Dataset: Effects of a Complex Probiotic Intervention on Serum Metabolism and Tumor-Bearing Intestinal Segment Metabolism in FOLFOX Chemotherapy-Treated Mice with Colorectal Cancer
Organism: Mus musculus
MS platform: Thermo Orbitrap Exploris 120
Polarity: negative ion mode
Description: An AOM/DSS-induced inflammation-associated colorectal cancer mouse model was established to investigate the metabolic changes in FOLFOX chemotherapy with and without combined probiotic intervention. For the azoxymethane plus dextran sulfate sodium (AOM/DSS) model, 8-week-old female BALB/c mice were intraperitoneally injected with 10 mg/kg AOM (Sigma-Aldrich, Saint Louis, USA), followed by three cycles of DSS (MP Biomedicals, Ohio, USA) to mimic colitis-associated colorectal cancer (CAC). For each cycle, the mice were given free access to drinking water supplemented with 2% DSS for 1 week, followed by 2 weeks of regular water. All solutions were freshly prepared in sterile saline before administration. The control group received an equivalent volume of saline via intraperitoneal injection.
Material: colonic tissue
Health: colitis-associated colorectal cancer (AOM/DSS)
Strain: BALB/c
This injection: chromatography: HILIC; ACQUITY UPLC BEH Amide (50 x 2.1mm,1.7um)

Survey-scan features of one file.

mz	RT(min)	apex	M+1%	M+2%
226.993	0.20	2.8e7	7	-
649.122	0.20	9.6e6	37	-
666.057	0.20	6.2e6	-	-
465.302	0.22	5.1e8	30	3
293.178	0.22	3.9e7	15	4
188.985	0.22	1.7e7	7	-
201.022	0.22	1.0e7	9	-
337.204	0.22	6.9e6	15	-
217.051	0.22	5.7e6	-	-
489.275	0.22	5.1e6	30	-
421.224	0.22	3.9e6	21	-
183.004	0.22	3.2e6	-	-
477.302	0.22	3.0e6	-	-
249.957	0.22	2.8e6	-	-
479.317	0.22	2.7e6	-	-
550.280	0.22	2.5e6	-	-
563.279	0.22	2.2e6	-	-
187.041	0.23	1.2e8	6	-
265.147	0.23	7.8e7	13	4
172.991	0.23	6.9e7	-	-
339.198	0.23	5.6e7	21	4
463.286	0.23	4.4e7	30	-
186.045	0.23	2.9e7	-	-
309.173	0.23	2.0e7	-	-
187.006	0.23	1.5e7	-	-
353.199	0.23	1.2e7	20	4
213.149	0.23	6.2e6	-	-
321.042	0.23	4.8e6	-	-
190.051	0.23	4.3e6	-	-
481.297	0.23	3.9e6	-	-
479.282	0.23	3.6e6	28	-
257.138	0.23	3.5e6	-	-
547.305	0.23	3.1e6	33	-
311.167	0.24	8.1e7	18	4
325.183	0.24	7.0e7	19	4
297.152	0.24	3.1e7	17	4
397.225	0.24	6.5e6	-	-
441.250	0.24	3.5e6	22	-
303.051	0.25	2.9e7	11	-
212.001	0.25	2.4e7	10	4
112.985	0.25	1.8e7	-	-
302.055	0.25	7.5e6	-	-
165.040	0.25	4.9e6	-	-
535.271	0.25	2.4e6	-	-
126.904	0.25	2.3e6	-	-
677.533	0.26	3.1e7	-	-
679.548	0.26	1.6e7	-	-
217.017	0.26	9.7e6	11	-
239.059	0.26	7.5e6	-	-
659.523	0.26	7.1e6	48	-
223.027	0.26	6.6e6	-	-
725.532	0.26	6.1e6	-	-
203.001	0.26	5.8e6	-	-
313.077	0.26	5.7e6	-	-
700.522	0.26	5.6e6	-	-
685.538	0.26	5.5e6	51	-
239.996	0.26	5.3e6	-	-
683.523	0.26	4.9e6	-	-
727.548	0.26	3.9e6	-	-
661.538	0.26	3.6e6	37	-
637.539	0.26	2.3e6	-	-
415.304	0.27	2.5e8	26	-
437.289	0.27	2.1e8	-	-
413.289	0.27	1.7e8	25	-
181.991	0.27	5.2e7	-	-
389.289	0.27	5.2e7	-	-
285.221	0.27	3.3e7	20	-
440.308	0.27	3.1e7	-	-
309.221	0.27	1.6e7	-	-
317.211	0.27	7.6e6	-	-
211.133	0.27	5.1e6	-	-
537.287	0.27	4.5e6	41	-
196.010	0.27	4.1e6	-	-
233.011	0.27	3.1e6	-	-
247.027	0.27	2.5e6	-	-
409.058	0.27	2.3e6	-	-
817.499	0.29	1.1e8	52	-
819.513	0.29	1.1e8	50	-
239.128	0.29	3.7e7	14	-
195.138	0.29	1.4e7	-	-
771.514	0.30	4.0e7	48	-
769.499	0.30	2.8e7	-	-
357.278	0.30	2.7e7	-	-
359.294	0.30	2.3e7	-	-
242.012	0.30	1.9e7	-	-
333.279	0.30	1.8e7	-	-
337.310	0.30	1.0e7	-	-
124.991	0.30	6.6e6	-	-
82.954	0.30	3.2e6	-	-
327.231	0.31	6.7e8	25	-
331.263	0.31	1.5e8	23	-
607.470	0.31	1.2e8	40	-
329.247	0.31	9.7e7	27	-
747.515	0.31	9.4e7	57	-
153.981	0.31	7.0e7	1	3
609.485	0.31	4.2e7	-	-
585.486	0.31	3.5e7	44	-
293.175	0.31	3.5e7	18	-
635.501	0.31	3.2e7	-	-
746.509	0.31	2.3e7	-	-
583.470	0.31	2.3e7	-	-
611.500	0.31	1.5e7	-	-
613.516	0.31	9.3e6	-	-
295.226	0.31	9.3e6	-	-
110.975	0.31	9.1e6	-	-
297.242	0.31	7.2e6	-	-
80.965	0.31	5.6e6	-	-
663.532	0.31	4.6e6	-	-
762.502	0.31	4.5e6	-	-
615.532	0.31	3.6e6	-	-
137.024	0.31	2.8e6	-	-
356.266	0.31	2.3e6	-	-
788.520	0.31	2.3e6	-	-
303.231	0.32	1.5e9	22	2
281.247	0.32	6.3e8	20	2
279.231	0.32	3.6e8	20	1
305.247	0.32	2.2e8	21	2
283.263	0.32	1.8e8	21	2
253.216	0.32	1.3e8	18	-
256.235	0.32	7.8e7	8	1
307.263	0.32	3.3e7	20	-
301.216	0.32	3.1e7	-	-
277.216	0.32	2.3e7	-	-
309.278	0.32	2.3e7	19	-
559.471	0.32	1.2e7	-	-
269.247	0.32	9.7e6	-	-
267.232	0.32	9.5e6	-	-
295.263	0.32	4.4e6	25	-
251.200	0.32	3.4e6	-	-
255.249	0.32	2.7e6	-	-
512.474	0.32	2.2e6	-	-
414.211	0.33	2.2e7	-	-
416.228	0.33	2.3e6	-	-
190.050	0.34	5.8e6	-	-
333.205	0.34	2.9e6	-	-
483.271	0.35	2.1e7	24	-
254.980	0.35	1.4e7	-	-
351.216	0.35	1.2e7	29	-
377.234	0.35	3.3e6	-	-
399.219	0.35	2.8e6	32	-
119.975	0.36	1.9e7	3	6
329.238	0.36	6.2e6	-	-
353.232	0.36	4.8e6	24	-
629.453	0.36	3.5e6	45	-
339.208	0.36	2.4e6	22	-
363.207	0.36	2.3e6	39	-
255.232	0.37	4.3e8	-	-
631.470	0.37	5.4e7	50	-
655.470	0.37	2.8e7	46	-
657.482	0.37	9.5e6	43	-
659.498	0.37	9.0e6	47	-
188.034	0.37	8.6e6	11	-
634.488	0.37	6.9e6	-	-
112.954	0.37	5.8e6	-	-
241.020	0.37	5.7e6	-	-
116.928	0.37	4.2e6	-	-
220.060	0.37	3.7e6	-	-
653.453	0.37	3.4e6	55	-
95.952	0.37	2.8e6	-	-
239.996	0.37	2.6e6	-	-
669.426	0.37	2.3e6	-	-
663.531	0.37	2.3e6	-	-
70.164	0.37	2.2e6	-	-
325.182	0.37	2.2e6	-	-
492.258	0.38	5.7e7	27	-
516.258	0.38	5.7e7	32	-
251.014	0.38	4.7e7	7	-
227.201	0.38	3.0e7	15	-
241.216	0.38	1.5e7	15	-
223.996	0.38	1.1e7	-	-
347.257	0.38	1.1e7	35	-
476.276	0.38	1.0e7	27	-
160.040	0.38	8.7e6	8	-
470.274	0.38	8.6e6	34	-
299.258	0.38	7.9e6	20	-
188.019	0.38	7.7e6	-	-
520.289	0.38	7.6e6	33	-
518.274	0.38	7.4e6	26	-
494.275	0.38	7.2e6	28	-
468.258	0.38	6.5e6	25	-
444.258	0.38	5.4e6	28	-
511.471	0.38	5.1e6	-	-
225.993	0.38	3.8e6	-	-
509.455	0.38	3.2e6	-	-
472.290	0.38	2.7e6	-	-
225.185	0.38	2.6e6	-	-
343.226	0.40	2.6e7	28	-
271.227	0.40	1.7e7	18	-
508.253	0.40	1.6e7	-	-
127.998	0.40	1.1e7	-	-
345.242	0.40	7.2e6	23	-
199.169	0.40	4.7e6	-	-
312.002	0.40	4.1e6	-	-
88.004	0.40	2.5e6	-	-
510.273	0.40	2.4e6	-	-
373.258	0.40	2.3e6	-	-
319.226	0.41	1.2e8	22	2
122.975	0.41	1.1e8	2	5
321.242	0.41	1.3e7	20	-
769.499	0.41	1.1e7	45	-
